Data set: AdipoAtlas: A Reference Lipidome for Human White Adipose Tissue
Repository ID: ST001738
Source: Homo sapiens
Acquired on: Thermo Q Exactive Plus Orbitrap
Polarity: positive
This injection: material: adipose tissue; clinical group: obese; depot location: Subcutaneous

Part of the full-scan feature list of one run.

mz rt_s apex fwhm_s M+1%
125.986 203 1.3e6 6 -
221.117 206 4.9e6 7 -
216.085 206 4.7e6 4 -
244.227 207 1.8e6 12 17
125.986 207 1.5e6 51 -
203.107 207 9.4e5 12 17
322.238 209 2.7e6 12 23
277.180 209 2.4e6 12 19
214.084 209 8.5e5 9 -
161.096 210 9.5e5 12 -
279.232 211 5.3e5 13 22
214.095 212 7.1e5 44 -
249.185 213 1.8e6 15 -
453.325 213 1.3e6 13 16
233.211 214 1.3e6 11 -
452.322 215 5.7e6 12 -
436.296 215 2.7e6 12 31
218.129 215 2.0e6 12 16
365.136 215 5.2e5 13 -
305.168 215 1.3e6 11 18
214.084 215 7.3e5 11 -
118.065 217 2.2e6 66 -
163.075 217 4.1e6 14 12
343.154 217 2.4e6 13 24
119.086 217 1.1e6 13 10
360.180 217 9.1e5 15 24
313.252 217 7.5e5 10 25
388.212 217 6.3e5 13 -
102.092 218 2.9e6 59 6
411.258 218 5.9e5 12 -
172.115 222 1.0e6 11 11
284.222 223 7.9e5 11 18
355.039 224 8.5e5 12 12
372.274 224 5.5e5 12 22
371.327 224 5.1e5 12 28
309.206 225 2.1e6 12 21
167.013 225 1.1e6 146 -
155.047 226 2.4e6 11 5
312.230 226 2.1e6 10 15
433.177 226 6.8e5 12 31
450.204 226 5.1e5 11 30
516.259 226 6.7e5 10 -
200.201 227 4.6e6 10 13
301.216 227 5.4e5 12 25
141.000 228 3.0e6 100 -
214.084 228 8.2e5 16 -
214.095 228 7.9e5 26 -
440.358 230 5.4e5 18 -
264.253 231 6.8e5 17 18
247.227 232 1.7e6 17 -
437.374 232 6.1e5 10 -
396.332 232 6.0e5 17 -
291.253 232 8.0e5 18 -
324.225 233 5.1e5 11 -
308.279 234 9.8e5 18 -
286.238 234 7.3e5 14 -
352.306 234 6.2e5 17 -
323.222 235 2.2e6 12 -
455.284 235 6.3e5 12 -
313.143 236 7.1e5 10 -
289.216 236 1.2e6 12 20
305.211 238 1.8e6 11 20
269.247 239 1.2e6 11 20
269.267 239 5.8e5 13 -
588.382 239 1.4e6 21 -
268.263 241 3.3e6 13 -
574.042 241 1.8e6 19 -
617.734 241 7.8e5 22 -
214.084 241 8.9e5 20 -
223.096 242 1.4e6 5 -
589.052 242 9.2e5 17 -
209.081 242 7.2e5 4 -
559.032 242 2.7e6 21 -
573.708 242 1.9e6 23 -
618.068 242 7.8e5 19 68
499.310 242 5.3e5 12 -
251.200 243 7.5e5 11 -
559.701 243 1.2e6 23 -
588.717 245 1.6e6 19 10
545.026 245 1.2e6 21 50
603.058 245 1.1e6 17 89
279.232 245 7.9e5 17 -
742.983 245 5.9e5 9 -
719.465 246 4.5e6 20 -
741.478 246 3.6e6 18 81
697.954 246 3.2e6 24 -
763.492 246 2.8e6 18 77
785.505 246 1.8e6 17 70
530.350 246 1.4e6 18 -
807.518 246 1.1e6 16 91
279.149 246 5.4e5 7 -
574.711 246 5.2e5 10 -
544.357 246 2.7e6 22 22
253.143 246 1.1e6 10 18
279.150 246 1.0e6 6 -
682.429 247 7.4e5 19 75
748.468 247 5.2e5 13 -
660.416 247 8.6e5 19 71
726.455 247 6.1e5 21 80
560.035 247 5.9e5 11 -
574.376 248 9.7e5 21 -
594.377 248 8.6e5 20 -
653.426 248 4.7e6 21 -
719.967 248 3.5e6 22 50
675.941 248 3.5e6 19 -
515.341 248 2.1e6 20 -
223.096 248 1.8e6 8 15
698.456 248 1.7e6 20 46
565.876 248 1.5e6 22 -
300.992 248 1.2e6 9 18
704.442 248 7.4e5 23 79
616.892 248 6.2e5 17 -
654.931 248 5.3e5 17 -
631.413 249 4.6e6 19 58
559.367 249 2.4e6 19 7
121.029 249 1.9e6 6 -
764.495 249 1.1e6 19 -
638.403 249 9.8e5 18 70
529.682 249 2.8e6 23 86
544.691 249 2.7e6 21 -
259.190 249 1.4e6 9 17
528.338 249 9.4e5 20 42
279.165 249 9.0e5 7 -
530.684 249 6.6e5 7 -
697.452 250 5.4e6 20 -
675.439 250 5.1e6 21 -
653.928 250 4.1e6 19 -
609.400 250 3.8e6 20 28
209.081 250 3.7e6 11 -
587.387 250 2.9e6 22 28
500.331 250 1.6e6 21 71
151.028 250 1.4e6 11 11
151.030 250 8.0e5 11 19
720.970 250 6.8e5 12 -
205.091 250 6.6e5 6 -
227.200 250 6.2e5 21 -
550.853 250 5.8e5 14 -
325.220 251 4.6e6 12 11
579.293 251 2.8e6 9 36
515.006 251 2.1e6 24 -
616.390 251 8.9e5 18 -
207.093 251 7.2e5 11 -
676.944 251 5.7e5 15 -
515.675 251 8.2e5 23 -
506.325 252 6.1e5 8 -
609.902 252 2.4e6 20 -
318.118 252 1.3e6 12 -
330.264 252 8.6e5 10 29
550.351 252 7.8e5 14 -
191.070 253 3.2e6 10 11
273.185 253 2.7e6 11 22
565.374 253 2.3e6 23 -
190.050 253 2.2e6 8 15
167.034 253 1.6e6 11 10
265.143 253 9.3e5 10 -
572.364 253 9.0e5 20 -
342.167 253 6.5e5 11 -
594.879 253 5.5e5 18 48
587.889 253 1.8e6 22 17
319.113 253 6.0e5 12 -
146.980 254 3.8e6 7 -
149.027 254 1.1e6 4 20
543.863 254 1.1e6 20 -
381.367 254 3.0e6 11 23
654.430 254 1.6e6 18 -
676.443 254 1.5e6 20 15
417.336 254 5.5e5 12 -
572.866 254 5.1e5 17 51
214.084 255 9.1e5 7 -
566.377 255 5.9e5 11 40
485.655 256 9.3e5 8 62
499.335 256 8.4e5 23 59
543.361 256 1.7e6 21 -
521.348 256 1.6e6 17 45
279.151 256 6.1e5 5 -
214.085 258 8.6e5 14 -
286.238 259 7.7e5 11 -
477.322 261 6.2e5 18 -
323.222 261 6.1e5 11 -
399.251 262 3.0e6 11 18
214.084 264 8.5e5 8 -
331.227 264 5.1e5 11 -
488.358 265 5.4e5 10 30
219.174 267 1.4e6 11 16
316.248 267 9.3e5 10 21
444.332 267 5.1e5 11 35
247.227 268 4.2e6 10 14
338.230 268 9.1e5 11 19
264.253 268 1.3e6 11 18
308.279 268 8.3e5 12 18
291.253 269 6.8e5 12 20
100.076 269 5.7e6 11 -
146.980 269 3.9e6 16 -
214.084 274 7.7e5 13 -
103.956 275 1.2e6 146 -
146.980 276 3.9e6 13 -
330.264 276 2.0e6 10 -
283.149 276 1.4e6 12 14
130.086 276 6.9e5 10 -
498.400 276 6.0e5 16 31
